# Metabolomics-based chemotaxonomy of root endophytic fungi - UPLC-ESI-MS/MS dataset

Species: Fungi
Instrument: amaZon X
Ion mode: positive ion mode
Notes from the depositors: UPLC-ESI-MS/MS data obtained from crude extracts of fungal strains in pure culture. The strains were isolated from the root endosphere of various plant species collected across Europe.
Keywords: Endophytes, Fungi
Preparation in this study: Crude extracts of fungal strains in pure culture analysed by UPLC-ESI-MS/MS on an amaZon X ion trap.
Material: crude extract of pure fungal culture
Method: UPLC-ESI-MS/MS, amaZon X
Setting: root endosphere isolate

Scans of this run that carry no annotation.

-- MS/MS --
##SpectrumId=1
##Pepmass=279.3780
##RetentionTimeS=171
m/z, I(rel)
137.147, 101
146.972, 115
147.184, 106
149.101, 181
173.147, 135
181.168, 84
182.084, 89
184.209, 105
187.147, 92
208.109, 542
217.991, 90
219.013, 1000
219.987, 298
225.036, 100
233.991, 93
235.074, 311
236.178, 90
246.241, 114
250.054, 235
254.991, 124
260.803, 88
261.101, 158
262.048, 85
262.257, 200
262.947, 160
263.283, 160
264.207, 96
275.710, 86

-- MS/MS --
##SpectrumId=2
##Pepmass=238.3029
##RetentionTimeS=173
m/z, I(rel)
106.991, 43
133.142, 130
148.146, 42
155.084, 62
156.111, 64
156.861, 54
164.991, 39
167.991, 74
175.053, 44
188.085, 55
189.178, 42
190.907, 85
191.184, 64
192.078, 113
193.053, 39
195.200, 141
195.991, 94
201.062, 208
206.044, 1000
207.105, 284
208.115, 80
209.114, 132
213.803, 60
215.928, 76
219.108, 547
220.161, 89
221.109, 57
234.897, 65

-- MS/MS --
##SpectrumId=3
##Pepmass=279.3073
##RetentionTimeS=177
m/z, I(rel)
107.132, 324
121.036, 286
142.116, 175
147.835, 186
149.051, 364
153.022, 218
159.072, 252
166.100, 269
175.171, 318
180.161, 428
190.149, 236
195.014, 223
196.053, 275
200.866, 200
217.273, 177
219.011, 1000
220.080, 244
234.741, 276
234.981, 209
243.084, 225
259.803, 173
260.050, 243
260.260, 392
260.888, 421
261.101, 610
262.120, 174
262.992, 263
263.238, 321

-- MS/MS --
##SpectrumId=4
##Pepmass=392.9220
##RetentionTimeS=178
m/z, I(rel)
148.969, 159
150.048, 56
173.103, 67
195.152, 90
207.062, 348
208.034, 110
213.075, 90
225.161, 66
249.121, 83
251.160, 94
261.144, 79
265.127, 107
267.141, 304
268.156, 1000
269.150, 386
270.165, 91
291.797, 74
323.160, 58
328.976, 75
330.008, 57
335.273, 125
347.816, 68
366.036, 93
373.115, 122
374.044, 187
374.870, 69
375.273, 313
378.076, 71

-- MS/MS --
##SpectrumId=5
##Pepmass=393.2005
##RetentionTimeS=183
m/z, I(rel)
149.049, 94
171.029, 64
197.123, 58
199.089, 126
211.160, 79
228.773, 75
251.139, 267
252.104, 53
253.060, 77
265.099, 64
266.157, 52
267.202, 117
268.147, 1000
269.144, 345
279.151, 91
291.132, 66
309.205, 106
310.966, 57
330.024, 59
331.116, 62
335.229, 158
339.900, 61
365.993, 75
374.063, 60
375.018, 62
375.227, 57
376.033, 148
377.141, 72

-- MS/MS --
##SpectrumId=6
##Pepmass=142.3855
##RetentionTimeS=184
m/z, I(rel)
108.990, 424
124.115, 1000

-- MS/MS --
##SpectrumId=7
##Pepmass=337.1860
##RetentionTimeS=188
m/z, I(rel)
115.040, 21
143.059, 227
144.041, 34
189.026, 792
189.998, 44
193.103, 40
203.100, 56
204.106, 31
205.097, 1000
206.069, 197
221.053, 114
231.069, 229
232.062, 45
249.029, 242
250.050, 29
267.058, 914
268.010, 67
274.922, 22
319.264, 62
320.045, 41

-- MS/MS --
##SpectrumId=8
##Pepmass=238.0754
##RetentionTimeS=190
m/z, I(rel)
118.077, 253
119.128, 48
137.147, 54
138.146, 57
139.178, 62
141.053, 48
145.036, 78
159.092, 44
162.022, 134
167.053, 59
176.080, 128
179.161, 111
192.025, 111
193.073, 88
201.070, 61
206.055, 1000
207.964, 69
208.873, 97
209.127, 53
211.096, 102
214.029, 69
218.133, 74
218.997, 425
219.899, 76
220.158, 169
221.169, 195
221.983, 134
235.897, 44

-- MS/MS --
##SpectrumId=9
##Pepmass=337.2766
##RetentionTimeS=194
m/z, I(rel)
115.141, 51
143.084, 228
144.027, 28
189.046, 774
190.066, 166
203.079, 41
205.089, 1000
206.132, 200
221.094, 146
222.079, 63
231.062, 270
232.024, 28
249.014, 254
249.130, 32
250.108, 78
254.053, 21
266.150, 33
267.056, 839
268.058, 128
271.931, 21
293.008, 27
293.721, 21
317.959, 32
319.146, 45
320.273, 50
322.112, 115

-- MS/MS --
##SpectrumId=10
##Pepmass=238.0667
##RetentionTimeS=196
m/z, I(rel)
109.100, 68
114.047, 46
118.096, 137
124.866, 78
151.140, 122
160.178, 77
177.052, 56
190.084, 41
191.114, 106
192.205, 54
192.949, 71
194.029, 59
195.012, 92
197.053, 98
200.803, 44
203.075, 289
206.045, 1000
208.951, 66
209.175, 48
209.982, 90
211.084, 47
214.803, 57
216.853, 57
217.984, 46
219.098, 243
220.083, 386
221.031, 194
226.929, 52

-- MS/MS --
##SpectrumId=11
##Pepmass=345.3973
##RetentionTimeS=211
m/z, I(rel)
169.051, 162
170.049, 24
313.078, 1000
314.054, 161
327.114, 93
328.070, 29

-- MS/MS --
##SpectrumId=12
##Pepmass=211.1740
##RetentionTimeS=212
m/z, I(rel)
111.145, 72
127.145, 69
133.039, 353
137.178, 186
142.116, 98
158.145, 74
163.111, 144
168.086, 199
170.099, 764
173.103, 422
175.115, 135
176.976, 89
181.021, 136
183.118, 348
191.167, 1000
191.803, 444
192.120, 448
193.063, 597

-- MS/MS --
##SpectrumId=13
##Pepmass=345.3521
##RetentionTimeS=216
m/z, I(rel)
161.075, 42
169.056, 173
170.163, 60
198.944, 60
241.979, 54
242.971, 43
244.853, 34
245.028, 29
260.978, 44
282.034, 28
283.336, 33
285.128, 55
289.907, 34
300.045, 36
302.105, 31
308.967, 59
313.104, 1000
314.083, 156
320.864, 34
322.919, 95
323.765, 33
325.054, 30
326.126, 133
327.113, 251
328.042, 174
329.129, 74
329.897, 28
331.119, 40

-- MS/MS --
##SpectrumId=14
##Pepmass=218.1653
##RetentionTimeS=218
m/z, I(rel)
142.146, 23
150.105, 806
151.099, 95
156.121, 248
162.063, 366
163.123, 38
166.063, 75
184.092, 1000
185.100, 97
186.163, 20
198.042, 542
199.040, 29

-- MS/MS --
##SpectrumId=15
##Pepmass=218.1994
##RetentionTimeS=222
m/z, I(rel)
142.158, 40
150.078, 327
156.071, 318
157.098, 33
162.040, 105
166.073, 118
184.066, 1000
184.997, 91
185.167, 31
197.193, 37
198.079, 624
199.080, 81
200.023, 24

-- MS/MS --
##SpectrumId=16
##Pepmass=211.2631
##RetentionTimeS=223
m/z, I(rel)
114.089, 27
127.119, 88
139.177, 130
150.065, 204
151.031, 93
151.991, 62
155.147, 69
163.093, 70
166.161, 146
167.146, 341
169.085, 24
170.132, 228
172.895, 23
175.122, 125
179.125, 172
179.989, 31
183.128, 1000
184.147, 64
191.085, 325
193.047, 601
194.057, 338

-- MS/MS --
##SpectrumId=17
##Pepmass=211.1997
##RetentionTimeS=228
m/z, I(rel)
114.082, 904
119.084, 156
127.080, 262
135.990, 240
147.148, 373
149.038, 240
150.077, 377
151.045, 199
153.083, 678
163.122, 305
165.111, 506
165.972, 155
166.119, 133
167.084, 216
170.135, 724
172.994, 735
175.226, 327
178.958, 603
179.122, 457
180.898, 220
181.132, 200
183.090, 938
191.077, 675
192.121, 292
193.054, 1000
194.170, 303

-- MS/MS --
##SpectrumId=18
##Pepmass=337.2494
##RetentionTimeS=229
m/z, I(rel)
115.119, 25
143.057, 334
189.037, 842
190.061, 63
193.079, 48
203.018, 54
205.082, 1000
206.076, 134
220.992, 134
222.116, 24
226.099, 22
231.048, 272
232.119, 52
249.056, 359
250.034, 72
262.971, 25
265.978, 35
267.022, 941
268.030, 79
284.143, 29
291.155, 25
294.928, 24
317.149, 21
317.992, 54
318.173, 22
319.087, 51
320.145, 29
321.928, 21

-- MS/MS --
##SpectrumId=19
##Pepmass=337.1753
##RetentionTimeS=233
m/z, I(rel)
115.060, 40
143.055, 237
144.020, 29
189.064, 725
190.062, 81
193.019, 49
203.050, 54
205.093, 1000
206.039, 97
221.081, 179
231.036, 237
237.032, 30
249.056, 359
250.057, 54
266.018, 23
267.003, 930
267.993, 85
273.994, 25
275.102, 21
278.834, 21
305.184, 27
308.043, 26
317.966, 40
318.132, 40
319.167, 98
320.163, 27

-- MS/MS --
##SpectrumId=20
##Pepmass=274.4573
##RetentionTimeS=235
m/z, I(rel)
122.097, 239
138.115, 224
144.055, 1000
145.991, 173
164.019, 264
178.074, 227
200.835, 322
201.994, 446
212.054, 421
214.114, 303
215.067, 212
216.105, 179
228.125, 196
229.132, 223
229.944, 270
232.178, 177
237.838, 171
238.086, 187
238.276, 196
239.928, 271
244.063, 460
245.029, 269
246.049, 667
252.888, 249
255.076, 363
256.122, 612
257.122, 394
263.991, 192

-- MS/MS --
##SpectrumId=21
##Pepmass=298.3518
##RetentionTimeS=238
m/z, I(rel)
119.087, 29
133.169, 38
157.113, 24
158.111, 28
161.153, 34
163.154, 21
175.153, 43
183.117, 25
185.144, 182
186.137, 29
199.128, 93
202.157, 31
203.154, 30
220.176, 111
227.101, 46
238.162, 76
244.112, 21
245.098, 106
262.171, 296
263.149, 72
280.155, 1000
281.185, 128

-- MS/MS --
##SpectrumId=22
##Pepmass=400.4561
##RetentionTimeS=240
m/z, I(rel)
190.016, 36
298.206, 54
304.139, 40
322.173, 166
323.156, 23
340.166, 58
341.261, 21
346.122, 93
347.170, 23
364.219, 983
365.203, 265
366.186, 48
381.176, 26
382.163, 1000
383.176, 254
384.163, 60

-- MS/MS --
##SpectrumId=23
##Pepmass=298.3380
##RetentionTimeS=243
m/z, I(rel)
129.142, 20
133.094, 31
140.103, 27
158.044, 34
161.154, 50
163.120, 26
165.078, 22
175.087, 31
183.141, 47
185.151, 167
186.028, 35
199.126, 82
202.129, 21
209.152, 38
217.152, 48
220.100, 73
227.092, 25
238.160, 28
244.179, 37
245.108, 112
262.145, 271
263.156, 87
279.173, 32
280.156, 1000
281.150, 211

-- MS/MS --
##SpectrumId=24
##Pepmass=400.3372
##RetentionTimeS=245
m/z, I(rel)
177.053, 47
189.171, 54
189.999, 49
205.030, 36
211.126, 39
280.074, 65
283.046, 40
315.090, 44
322.202, 159
324.111, 34
328.105, 62
338.083, 41
340.156, 50
341.153, 58
346.132, 66
347.273, 34
354.097, 42
363.161, 40
364.176, 1000
365.157, 268
370.999, 49
371.226, 122
381.138, 185
381.733, 46
382.151, 884
383.133, 252
384.165, 53
398.244, 39

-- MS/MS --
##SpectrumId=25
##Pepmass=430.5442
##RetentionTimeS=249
m/z, I(rel)
143.104, 222
178.085, 234
179.055, 255
193.114, 349
207.138, 343
216.072, 223
219.090, 332
221.120, 301
227.031, 323
234.053, 607
235.082, 358
249.173, 226
252.116, 329
267.116, 630
268.084, 441
327.233, 235
335.281, 368
352.195, 248
370.149, 221
377.141, 251
394.255, 802
396.106, 227
398.296, 978
399.297, 248
412.283, 916
413.248, 1000
414.025, 472
414.240, 442

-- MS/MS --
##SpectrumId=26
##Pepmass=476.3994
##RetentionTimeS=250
m/z, I(rel)
221.128, 33
253.907, 37
263.084, 29
270.163, 29
294.060, 33
338.183, 38
354.119, 27
379.044, 29
391.117, 34
412.017, 79
413.037, 57
414.061, 41
415.071, 52
422.244, 32
424.908, 54
434.156, 67
442.117, 48
446.850, 40
450.049, 35
457.071, 110
457.712, 60
458.059, 82
458.225, 36
458.733, 29
459.209, 1000
459.889, 37
460.144, 259
473.447, 29

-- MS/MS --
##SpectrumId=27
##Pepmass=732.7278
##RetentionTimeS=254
m/z, I(rel)
388.214, 30
406.259, 56
424.254, 20
568.311, 40
696.335, 21
714.362, 1000
714.678, 41
715.277, 461
716.339, 119

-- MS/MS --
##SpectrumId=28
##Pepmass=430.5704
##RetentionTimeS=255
m/z, I(rel)
184.133, 295
199.110, 299
209.104, 229
216.103, 220
234.129, 293
267.076, 222
285.023, 282
297.899, 240
300.085, 640
310.061, 299
311.086, 222
332.031, 677
344.074, 194
350.100, 218
369.981, 238
383.992, 271
384.196, 332
385.227, 260
387.985, 261
394.153, 302
395.203, 208
398.279, 225
400.092, 197
411.159, 1000
412.191, 801
413.203, 661
414.104, 596
415.237, 471

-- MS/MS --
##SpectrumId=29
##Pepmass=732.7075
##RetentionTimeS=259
m/z, I(rel)
388.287, 22
406.254, 62
568.344, 24
714.365, 1000
715.314, 417
716.315, 125
730.364, 43

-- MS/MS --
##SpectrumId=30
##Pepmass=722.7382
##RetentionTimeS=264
m/z, I(rel)
357.397, 29
382.398, 24
396.266, 55
396.477, 32
414.341, 404
415.327, 226
416.299, 57
576.334, 1000
577.294, 656
577.596, 59
578.374, 221
674.803, 35
677.902, 24
704.285, 36
705.377, 53
